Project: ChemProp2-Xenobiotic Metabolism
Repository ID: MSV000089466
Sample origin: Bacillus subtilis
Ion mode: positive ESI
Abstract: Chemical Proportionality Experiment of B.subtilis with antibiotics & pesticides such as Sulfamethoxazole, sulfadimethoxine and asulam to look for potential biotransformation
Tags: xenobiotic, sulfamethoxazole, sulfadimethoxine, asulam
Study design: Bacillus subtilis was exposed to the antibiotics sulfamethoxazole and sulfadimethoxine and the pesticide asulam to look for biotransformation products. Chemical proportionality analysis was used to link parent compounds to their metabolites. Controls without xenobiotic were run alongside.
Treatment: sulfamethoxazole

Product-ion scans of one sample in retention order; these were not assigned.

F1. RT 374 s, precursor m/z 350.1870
m/z (Th), I
303.310, 0.02
218.137, 0.03
218.111, 0.09
144.836, 0.02
132.055, 0.74
96.079, 0.21
74.097, 1.00
57.071, 0.02

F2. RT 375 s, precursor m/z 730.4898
m/z (Th), I
401.294, 0.02
303.344, 0.02
292.228, 0.04
216.922, 0.03
185.159, 0.14
183.163, 0.77
147.186, 0.12
80.948, 0.02
74.097, 1.00

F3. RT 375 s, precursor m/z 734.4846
m/z (Th), I
691.247, 0.05
596.819, 0.06
493.577, 0.04
303.328, 0.07
294.224, 0.06
218.919, 0.06
192.781, 0.04
190.206, 0.05
187.048, 0.05
185.159, 0.47
183.163, 0.53
147.186, 0.13
129.988, 0.04
74.097, 1.00
67.058, 0.04

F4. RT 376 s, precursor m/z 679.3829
m/z (Th), I
602.355, 0.06
303.353, 0.05
303.318, 0.12
241.120, 0.14
205.144, 0.10
183.163, 0.13
134.052, 0.18
132.055, 1.00
96.079, 0.11
74.097, 0.64
73.008, 0.05
59.050, 0.23

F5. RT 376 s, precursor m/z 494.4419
m/z (Th), I
303.342, 0.07
303.308, 0.06
85.881, 0.05
74.097, 1.00
57.070, 0.12
56.904, 0.04

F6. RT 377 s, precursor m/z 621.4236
m/z (Th), I
621.426, 0.03
303.337, 0.02
218.078, 0.12
185.159, 0.13
183.163, 0.52
147.186, 0.09
74.097, 1.00
59.050, 0.09
57.034, 0.03

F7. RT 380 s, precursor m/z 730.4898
m/z (Th), I
445.535, 0.02
403.291, 0.03
292.228, 0.03
216.922, 0.02
192.971, 0.02
185.160, 0.14
183.162, 0.79
147.186, 0.10
80.948, 0.04
74.097, 1.00
65.082, 0.02
59.050, 0.04
57.071, 0.03

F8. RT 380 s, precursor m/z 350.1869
m/z (Th), I
303.324, 0.04
236.993, 0.02
132.055, 0.64
96.079, 0.15
74.097, 1.00
71.057, 0.02
52.061, 0.02

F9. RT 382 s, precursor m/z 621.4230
m/z (Th), I
303.340, 0.04
185.159, 0.10
183.162, 0.41
147.185, 0.08
74.097, 1.00
59.050, 0.04
57.071, 0.03

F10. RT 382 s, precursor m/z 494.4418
m/z (Th), I
303.350, 0.13
74.971, 0.05
74.097, 1.00
57.071, 0.09

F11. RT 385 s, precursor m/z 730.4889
m/z (Th), I
503.662, 0.03
303.351, 0.04
303.317, 0.06
294.225, 0.04
216.924, 0.06
212.779, 0.03
188.821, 0.04
185.160, 0.12
183.162, 0.74
147.186, 0.12
80.949, 0.08
74.097, 1.00
59.050, 0.07

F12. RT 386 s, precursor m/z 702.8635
m/z (Th), I
389.943, 0.06
362.928, 0.07
318.092, 0.06
303.341, 0.08
226.952, 1.00
158.964, 0.60
129.988, 0.11
90.977, 0.77
89.060, 0.11
74.097, 0.07

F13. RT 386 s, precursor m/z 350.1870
m/z (Th), I
303.329, 0.14
296.674, 0.03
132.055, 0.72
96.079, 0.16
74.097, 1.00
57.071, 0.03
51.993, 0.02

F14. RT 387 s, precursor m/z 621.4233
m/z (Th), I
621.416, 0.04
303.350, 0.03
303.316, 0.04
218.129, 0.15
185.159, 0.14
183.162, 0.63
147.186, 0.11
74.097, 1.00

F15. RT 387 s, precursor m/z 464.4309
m/z (Th), I
348.222, 0.06
221.025, 0.14
136.895, 0.06
104.943, 0.05
74.097, 1.00
57.071, 0.10

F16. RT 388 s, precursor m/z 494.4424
m/z (Th), I
459.243, 0.05
432.349, 0.05
399.302, 0.05
205.061, 0.05
195.845, 0.05
136.111, 0.05
100.987, 0.05
99.902, 0.05
96.922, 0.05
74.097, 1.00
57.071, 0.15

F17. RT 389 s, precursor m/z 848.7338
m/z (Th), I
786.597, 0.07
730.588, 0.06
457.518, 0.06
303.324, 0.11
241.845, 0.06
181.987, 0.05
97.031, 0.05
74.097, 1.00
59.050, 0.11

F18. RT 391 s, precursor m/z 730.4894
m/z (Th), I
453.679, 0.06
303.314, 0.08
216.923, 0.10
185.159, 0.18
183.162, 0.73
167.015, 0.04
150.066, 0.04
147.186, 0.15
80.948, 0.11
74.097, 1.00
61.058, 0.04
57.071, 0.06

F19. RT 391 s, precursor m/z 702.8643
m/z (Th), I
326.939, 0.04
303.341, 0.10
266.173, 0.04
226.952, 1.00
162.845, 0.04
158.964, 0.59
129.987, 0.09
90.977, 0.79
89.060, 0.10
74.097, 0.06
62.982, 0.05
59.050, 0.08

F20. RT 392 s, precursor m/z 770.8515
m/z (Th), I
281.352, 0.06
226.951, 1.00
198.982, 0.05
194.929, 0.05
158.964, 0.51
137.127, 0.05
90.977, 0.57
80.948, 0.06
74.097, 0.13

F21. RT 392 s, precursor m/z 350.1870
m/z (Th), I
303.343, 0.06
280.898, 0.03
217.238, 0.32
197.022, 0.03
132.055, 0.65
96.079, 0.16
74.097, 1.00
69.975, 0.03

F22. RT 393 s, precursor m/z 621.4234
m/z (Th), I
621.420, 0.08
476.202, 0.03
308.969, 0.03
303.329, 0.15
193.208, 0.03
185.160, 0.09
183.163, 0.39
147.185, 0.09
74.097, 1.00

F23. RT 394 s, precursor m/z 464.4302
m/z (Th), I
303.329, 0.08
217.925, 0.06
74.097, 1.00
57.071, 0.14
56.948, 0.05

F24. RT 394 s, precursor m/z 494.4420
m/z (Th), I
303.325, 0.17
195.826, 0.05
138.932, 0.04
132.088, 0.05
93.017, 0.06
74.097, 1.00
66.916, 0.04
57.071, 0.09

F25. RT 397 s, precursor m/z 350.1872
m/z (Th), I
303.328, 0.04
271.294, 0.03
220.129, 0.06
220.104, 0.06
132.055, 0.61
112.972, 0.03
96.079, 0.12
84.933, 0.03
74.097, 1.00
62.971, 0.03
54.980, 0.03

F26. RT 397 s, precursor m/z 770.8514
m/z (Th), I
757.108, 0.05
362.928, 0.09
294.941, 0.06
226.951, 1.00
158.964, 0.48
140.953, 0.04
129.988, 0.08
90.977, 0.66
74.097, 0.06

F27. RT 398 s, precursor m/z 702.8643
m/z (Th), I
631.927, 0.03
416.789, 0.04
397.186, 0.03
362.927, 0.06
303.326, 0.08
226.952, 1.00
158.964, 0.64
129.988, 0.08
90.977, 0.79
89.061, 0.10
80.949, 0.05
60.976, 0.03
59.050, 0.15
57.034, 0.04
50.991, 0.03

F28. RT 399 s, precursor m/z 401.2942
m/z (Th), I
183.162, 0.14
147.186, 0.03
129.988, 0.08
90.977, 0.06
80.948, 0.11
74.097, 1.00
62.982, 0.02

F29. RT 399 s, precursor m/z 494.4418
m/z (Th), I
473.038, 0.05
148.919, 0.04
119.942, 0.05
74.097, 1.00
72.049, 0.05
57.071, 0.10

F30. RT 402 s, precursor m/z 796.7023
m/z (Th), I
679.357, 0.04
223.266, 0.04
221.015, 0.10
165.979, 0.03
74.097, 1.00
60.035, 0.04
57.071, 0.14

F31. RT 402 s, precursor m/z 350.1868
m/z (Th), I
303.330, 0.16
204.940, 0.05
132.055, 0.57
96.079, 0.17
74.097, 1.00

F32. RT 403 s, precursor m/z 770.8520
m/z (Th), I
726.085, 0.04
362.927, 0.08
303.345, 0.04
294.937, 0.04
280.226, 0.04
226.952, 1.00
218.151, 0.26
158.964, 0.51
140.015, 0.04
129.988, 0.07
99.107, 0.04
90.977, 0.53
80.948, 0.06

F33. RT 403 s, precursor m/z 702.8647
m/z (Th), I
527.989, 0.03
430.912, 0.03
362.925, 0.04
303.363, 0.02
303.319, 0.04
298.755, 0.03
226.977, 0.07
226.952, 1.00
226.927, 0.06
158.964, 0.57
129.987, 0.05
93.026, 0.03
90.977, 0.63
89.060, 0.05
82.914, 0.03
74.097, 0.03
59.050, 0.05

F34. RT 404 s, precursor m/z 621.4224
m/z (Th), I
621.419, 0.10
465.984, 0.06
303.327, 0.13
275.046, 0.08
185.159, 0.15
183.162, 0.44
77.927, 0.05
74.097, 1.00

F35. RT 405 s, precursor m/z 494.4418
m/z (Th), I
303.330, 0.11
74.097, 1.00
66.054, 0.05
57.071, 0.07

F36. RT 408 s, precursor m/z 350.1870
m/z (Th), I
303.348, 0.10
303.310, 0.10
287.981, 0.05
132.055, 0.57
103.921, 0.04
96.079, 0.13
74.097, 1.00

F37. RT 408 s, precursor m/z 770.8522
m/z (Th), I
770.843, 0.04
477.205, 0.03
462.160, 0.03
362.925, 0.12
294.938, 0.06
245.156, 0.04
226.952, 1.00
226.927, 0.06
219.808, 0.14
187.044, 0.03
174.014, 0.03
158.964, 0.58
129.988, 0.05
126.900, 0.04
96.946, 0.03
90.977, 0.62
74.097, 0.05
64.936, 0.03

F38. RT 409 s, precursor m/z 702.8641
m/z (Th), I
661.438, 0.02
379.159, 0.02
362.926, 0.04
294.939, 0.03
284.017, 0.02
226.952, 1.00
158.964, 0.56
129.988, 0.03
116.090, 0.03
90.977, 0.76
89.060, 0.03
80.949, 0.03
74.097, 0.03
64.078, 0.02
62.890, 0.03

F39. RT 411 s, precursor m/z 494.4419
m/z (Th), I
361.305, 0.05
311.170, 0.05
74.097, 1.00
73.997, 0.04
57.071, 0.11

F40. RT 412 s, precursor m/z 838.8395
m/z (Th), I
430.913, 0.04
362.926, 0.16
303.351, 0.07
303.311, 0.08
294.939, 0.07
265.962, 0.05
226.952, 1.00
226.927, 0.05
158.964, 0.51
90.977, 0.46
74.097, 0.18

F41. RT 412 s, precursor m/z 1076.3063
m/z (Th), I
361.024, 0.12
360.028, 0.29
359.029, 0.41
357.067, 0.17
356.071, 0.29
355.070, 0.55
303.335, 0.16
301.057, 0.19
300.062, 0.14
299.062, 0.62
287.006, 0.16
286.010, 0.19
285.009, 0.52
226.042, 0.10
225.044, 0.27
167.055, 0.37
114.074, 0.13
91.058, 1.00

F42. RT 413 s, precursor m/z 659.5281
m/z (Th), I
594.557, 0.06
586.436, 0.21
530.375, 0.46
474.314, 1.00
418.250, 0.45
362.187, 0.29
306.124, 0.16
303.339, 0.10
246.261, 0.05
225.102, 0.05
217.267, 0.50
140.114, 0.06
133.085, 0.06
118.966, 0.06
89.060, 0.08
74.097, 0.58
57.071, 0.13

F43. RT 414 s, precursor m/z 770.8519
m/z (Th), I
720.484, 0.04
614.718, 0.03
384.074, 0.03
362.926, 0.10
303.313, 0.08
294.938, 0.05
290.902, 0.03
226.952, 1.00
226.927, 0.05
192.133, 0.03
183.805, 0.03
158.964, 0.58
129.987, 0.06
90.977, 0.60
74.097, 0.06

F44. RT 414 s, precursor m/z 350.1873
m/z (Th), I
337.829, 0.06
328.350, 0.07
193.173, 0.07
132.055, 0.63
96.079, 0.17
74.097, 1.00

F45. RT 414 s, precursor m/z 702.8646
m/z (Th), I
611.710, 0.02
362.925, 0.05
319.304, 0.02
303.314, 0.04
265.964, 0.02
226.951, 1.00
158.964, 0.64
129.988, 0.05
90.977, 0.65
89.060, 0.03
78.948, 0.02
74.097, 0.02
59.050, 0.03
53.896, 0.02

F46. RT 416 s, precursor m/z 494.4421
m/z (Th), I
303.341, 0.10
188.860, 0.05
146.859, 0.04
118.939, 0.05
86.994, 0.05
76.991, 0.05
74.097, 1.00
57.071, 0.12

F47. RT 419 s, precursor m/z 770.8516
m/z (Th), I
540.166, 0.02
362.927, 0.11
294.939, 0.03
226.952, 1.00
158.964, 0.56
129.988, 0.03
90.977, 0.59
74.097, 0.05

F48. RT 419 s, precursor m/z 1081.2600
m/z (Th), I
1081.258, 1.00
265.962, 0.06
226.952, 0.11
219.812, 0.19
216.923, 0.09
158.964, 0.08
129.988, 0.06
113.008, 0.05
90.977, 0.06

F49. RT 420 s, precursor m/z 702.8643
m/z (Th), I
362.925, 0.05
294.939, 0.02
226.952, 1.00
158.964, 0.65
129.988, 0.02
90.977, 0.69
89.060, 0.03
74.097, 0.02

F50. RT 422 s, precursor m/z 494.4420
m/z (Th), I
303.323, 0.08
220.195, 0.12
212.813, 0.05
142.839, 0.06
76.885, 0.05
74.097, 1.00
57.071, 0.11

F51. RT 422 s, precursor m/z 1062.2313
m/z (Th), I
1062.236, 1.00
700.729, 0.06
365.416, 0.06
226.951, 0.22
216.922, 0.15
197.975, 0.07
185.869, 0.07
131.989, 0.06
129.988, 0.09
98.131, 0.06
90.977, 0.14
80.948, 0.07

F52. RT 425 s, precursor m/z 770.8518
m/z (Th), I
362.927, 0.11
360.336, 0.02
303.326, 0.05
294.939, 0.05
226.952, 1.00
226.931, 0.02
158.964, 0.53
129.988, 0.04
90.977, 0.60
74.097, 0.02
59.050, 0.03

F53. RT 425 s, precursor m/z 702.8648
m/z (Th), I
362.925, 0.06
294.939, 0.04
226.952, 1.00
158.964, 0.62
129.988, 0.03
90.977, 0.74
89.060, 0.04

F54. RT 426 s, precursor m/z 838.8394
m/z (Th), I
755.965, 0.02
692.569, 0.03
500.871, 0.02
430.913, 0.06
362.926, 0.18
303.335, 0.09
294.939, 0.04
226.952, 1.00
158.964, 0.50
116.852, 0.02
90.977, 0.44
76.013, 0.02
74.097, 0.11

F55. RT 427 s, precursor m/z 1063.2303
m/z (Th), I
1063.228, 1.00
719.629, 0.07
436.194, 0.05
303.341, 0.16
226.951, 0.12
206.202, 0.05
158.964, 0.05
120.929, 0.06
90.977, 0.11

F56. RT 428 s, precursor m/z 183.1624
m/z (Th), I
159.969, 0.03
131.975, 0.05
113.964, 0.12
90.948, 0.03
74.097, 1.00
72.938, 0.04
57.071, 0.07
56.943, 0.02

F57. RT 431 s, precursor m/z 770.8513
m/z (Th), I
362.925, 0.08
294.939, 0.03
226.951, 1.00
158.964, 0.64
129.988, 0.02
90.977, 0.63

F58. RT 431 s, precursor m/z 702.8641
m/z (Th), I
362.925, 0.05
294.939, 0.03
226.952, 1.00
158.964, 0.61
129.987, 0.03
90.977, 0.70
74.097, 0.02

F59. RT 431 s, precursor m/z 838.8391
m/z (Th), I
805.618, 0.03
720.675, 0.02
430.915, 0.05
362.926, 0.17
303.320, 0.06
294.939, 0.04
226.952, 1.00
158.964, 0.46
129.988, 0.04
90.977, 0.45
74.952, 0.02
74.097, 0.09

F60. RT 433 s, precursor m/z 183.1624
m/z (Th), I
159.969, 0.04
141.958, 0.02
131.974, 0.07
113.964, 0.12
74.097, 1.00
72.938, 0.06
57.071, 0.08

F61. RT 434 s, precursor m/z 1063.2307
m/z (Th), I
1063.232, 1.00
349.769, 0.05
347.839, 0.05
265.964, 0.06
226.951, 0.14
221.808, 0.09
129.988, 0.06
90.977, 0.13
83.899, 0.04
80.948, 0.06

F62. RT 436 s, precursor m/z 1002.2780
m/z (Th), I
1002.266, 0.50
951.360, 0.07
355.070, 0.09
329.119, 0.07
303.336, 0.13
299.061, 1.00
285.011, 0.09
243.070, 0.26
239.095, 0.13
227.022, 0.10
225.065, 0.10
225.041, 0.74
223.064, 0.11
203.923, 0.06
177.154, 0.07
167.056, 0.23
91.058, 0.41
73.047, 0.21

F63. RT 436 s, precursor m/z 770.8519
m/z (Th), I
362.925, 0.10
294.939, 0.03
226.952, 1.00
158.964, 0.53
129.988, 0.02
90.977, 0.58
74.097, 0.03

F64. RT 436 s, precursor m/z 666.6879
m/z (Th), I
593.600, 0.06
327.337, 0.28
310.311, 1.00
309.326, 0.30
226.951, 0.03
158.964, 0.03
90.977, 0.03
74.097, 0.17

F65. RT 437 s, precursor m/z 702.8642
m/z (Th), I
362.924, 0.06
303.347, 0.04
303.305, 0.02
294.938, 0.03
226.952, 1.00
158.964, 0.63
129.988, 0.03
90.977, 0.71
89.060, 0.02

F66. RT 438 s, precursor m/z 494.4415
m/z (Th), I
303.336, 0.10
203.049, 0.06
74.097, 1.00
57.071, 0.06

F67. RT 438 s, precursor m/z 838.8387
m/z (Th), I
430.912, 0.05
362.927, 0.19
303.318, 0.03
294.939, 0.06
265.962, 0.03
226.952, 1.00
218.166, 0.08
218.140, 0.03
158.964, 0.49
129.988, 0.02
90.977, 0.51
74.097, 0.08

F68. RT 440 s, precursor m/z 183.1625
m/z (Th), I
159.969, 0.04
131.974, 0.07
113.964, 0.12
74.097, 1.00
72.938, 0.05
57.071, 0.08

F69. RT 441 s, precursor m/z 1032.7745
m/z (Th), I
430.916, 0.07
420.883, 0.24
362.925, 0.15
352.897, 0.23
303.353, 0.09
303.312, 0.15
294.941, 0.07
226.952, 1.00
216.923, 0.61
191.116, 0.06
158.964, 0.42
141.164, 0.06
140.009, 0.05
92.034, 0.06
90.977, 0.43
80.948, 0.17

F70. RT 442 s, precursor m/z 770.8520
m/z (Th), I
362.925, 0.09
294.938, 0.03
226.952, 1.00
220.129, 0.03
220.104, 0.03
158.964, 0.55
129.987, 0.02
90.977, 0.60
74.097, 0.03

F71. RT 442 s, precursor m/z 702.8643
m/z (Th), I
362.929, 0.06
303.327, 0.06
294.938, 0.02
226.952, 1.00
158.964, 0.61
90.977, 0.68
89.060, 0.03
59.050, 0.02

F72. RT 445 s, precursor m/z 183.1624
m/z (Th), I
159.969, 0.06
141.959, 0.02
131.975, 0.10
113.964, 0.18
90.948, 0.03
74.097, 1.00
72.938, 0.07
57.071, 0.09
56.943, 0.04

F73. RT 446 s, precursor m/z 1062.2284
m/z (Th), I
1062.232, 1.00
352.363, 0.05
349.985, 0.04
342.870, 0.06
265.964, 0.07
249.229, 0.04
226.951, 0.13
221.019, 0.10
220.998, 0.07
216.923, 0.11
208.858, 0.05
158.965, 0.08
129.987, 0.09
99.914, 0.04
90.977, 0.12

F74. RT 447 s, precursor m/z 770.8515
m/z (Th), I
362.926, 0.11
303.330, 0.03
294.938, 0.04
226.952, 1.00
158.964, 0.58
129.987, 0.03
90.977, 0.60
74.097, 0.03
